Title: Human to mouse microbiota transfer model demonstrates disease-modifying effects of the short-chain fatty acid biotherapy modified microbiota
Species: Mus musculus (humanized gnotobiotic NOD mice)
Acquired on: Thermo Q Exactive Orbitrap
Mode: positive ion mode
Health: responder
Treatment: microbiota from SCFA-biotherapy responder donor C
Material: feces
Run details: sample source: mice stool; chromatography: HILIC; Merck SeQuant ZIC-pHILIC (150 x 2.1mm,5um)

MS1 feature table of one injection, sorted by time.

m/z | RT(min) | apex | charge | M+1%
151.0394 | 8.33 | 1.0e6 | - | -
352.1990 | 8.35 | 4.6e6 | - | -
200.1035 | 8.35 | 2.0e6 | - | -
273.1093 | 8.35 | 1.1e6 | - | -
181.1075 | 8.36 | 4.6e6 | - | -
145.0862 | 8.36 | 3.8e6 | - | -
203.0900 | 8.36 | 2.8e6 | - | -
313.1537 | 8.36 | 1.3e6 | - | -
199.0637 | 8.36 | 1.2e6 | - | -
163.0969 | 8.36 | 1.2e6 | - | -
282.1329 | 8.38 | 2.6e6 | - | -
204.0665 | 8.38 | 1.1e6 | - | -
319.2021 | 8.38 | 1.1e6 | - | -
228.0876 | 8.39 | 5.0e6 | - | -
311.1033 | 8.39 | 4.3e6 | - | -
246.1340 | 8.39 | 3.8e6 | - | -
380.1932 | 8.39 | 1.6e6 | - | -
328.1538 | 8.39 | 1.2e6 | - | -
178.0539 | 8.39 | 1.1e6 | - | -
178.1071 | 8.41 | 2.4e6 | - | -
317.1838 | 8.42 | 2.1e6 | - | -
304.1185 | 8.42 | 1.1e6 | - | -
381.1774 | 8.42 | 1.1e6 | - | -
463.1243 | 8.46 | 1.7e6 | - | -
187.0607 | 8.46 | 1.6e6 | - | -
401.1155 | 8.47 | 2.4e6 | - | -
152.0346 | 8.47 | 2.1e6 | - | -
169.0612 | 8.47 | 1.8e6 | - | -
294.1452 | 8.47 | 1.5e6 | - | -
319.1501 | 8.47 | 1.2e6 | - | -
370.1494 | 8.50 | 1.9e6 | - | -
256.0648 | 8.50 | 1.4e6 | - | -
598.1768 | 8.50 | 1.4e6 | - | -
157.0864 | 8.50 | 1.2e6 | - | -
357.1656 | 8.50 | 1.1e6 | - | -
243.0869 | 8.52 | 4.5e6 | - | -
342.1709 | 8.52 | 1.5e6 | - | -
238.0826 | 8.52 | 1.3e6 | - | -
194.0818 | 8.53 | 4.4e6 | 1 | 15
301.1396 | 8.53 | 1.8e6 | - | -
373.1738 | 8.53 | 1.6e6 | - | -
166.0503 | 8.53 | 1.6e6 | - | -
162.0766 | 8.53 | 1.5e6 | - | -
441.1875 | 8.53 | 1.3e6 | - | -
154.0503 | 8.53 | 1.1e6 | - | -
362.1803 | 8.53 | 1.1e6 | - | -
306.1325 | 8.53 | 9.9e5 | - | -
283.0882 | 8.55 | 1.8e6 | - | -
252.0984 | 8.55 | 1.5e6 | - | -
330.1545 | 8.55 | 1.2e6 | - | -
565.1666 | 8.55 | 1.1e6 | - | -
310.0897 | 8.55 | 1.0e6 | - | -
184.0974 | 8.56 | 2.8e6 | - | -
328.1382 | 8.56 | 2.1e6 | - | -
308.1614 | 8.56 | 1.7e6 | - | -
304.0976 | 8.56 | 1.4e6 | - | -
201.1240 | 8.56 | 1.2e6 | - | -
118.0865 | 8.56 | 9.9e5 | - | -
250.0945 | 8.58 | 3.3e6 | - | -
284.1488 | 8.58 | 3.2e6 | - | -
268.1288 | 8.58 | 2.6e6 | - | -
682.3641 | 8.58 | 1.3e6 | 2 | 88
286.1050 | 8.58 | 1.2e6 | - | -
299.1239 | 8.58 | 1.0e6 | - | -
209.1289 | 8.58 | 9.9e5 | - | -
134.0815 | 8.59 | 5.2e6 | - | -
289.1185 | 8.59 | 1.8e6 | - | -
232.1083 | 8.59 | 1.8e6 | - | -
387.1784 | 8.61 | 1.1e6 | - | -
371.1454 | 8.61 | 9.9e5 | - | -
246.0630 | 8.62 | 1.4e6 | - | -
341.1345 | 8.62 | 1.3e6 | - | -
500.9256 | 8.62 | 1.0e6 | - | -
338.1833 | 8.64 | 2.1e6 | 1 | 34
320.1321 | 8.64 | 1.7e6 | - | -
453.2359 | 8.64 | 1.4e6 | - | -
218.0486 | 8.64 | 1.3e6 | - | -
267.0414 | 8.64 | 1.2e6 | - | -
346.1768 | 8.64 | 1.2e6 | - | -
309.1083 | 8.64 | 1.2e6 | - | -
144.9825 | 8.64 | 1.0e6 | - | -
170.0925 | 8.65 | 3.8e6 | - | -
141.1138 | 8.65 | 1.2e6 | - | -
324.1579 | 8.67 | 3.8e6 | - | -
302.1223 | 8.67 | 1.8e6 | - | -
289.0926 | 8.67 | 1.7e6 | - | -
171.0850 | 8.67 | 1.4e6 | - | -
272.1251 | 8.68 | 5.0e6 | - | -
180.0749 | 8.68 | 2.1e6 | - | -
278.1243 | 8.68 | 1.9e6 | - | -
444.2101 | 8.68 | 1.3e6 | - | -
344.1988 | 8.68 | 1.2e6 | - | -
115.0868 | 8.68 | 1.1e6 | - | -
324.1294 | 8.70 | 2.9e6 | - | -
220.0823 | 8.70 | 2.8e6 | - | -
173.0926 | 8.70 | 1.6e6 | - | -
322.2131 | 8.70 | 1.4e6 | - | -
205.0979 | 8.70 | 1.1e6 | - | -
355.1503 | 8.70 | 1.1e6 | - | -
216.0982 | 8.71 | 1.9e6 | - | -
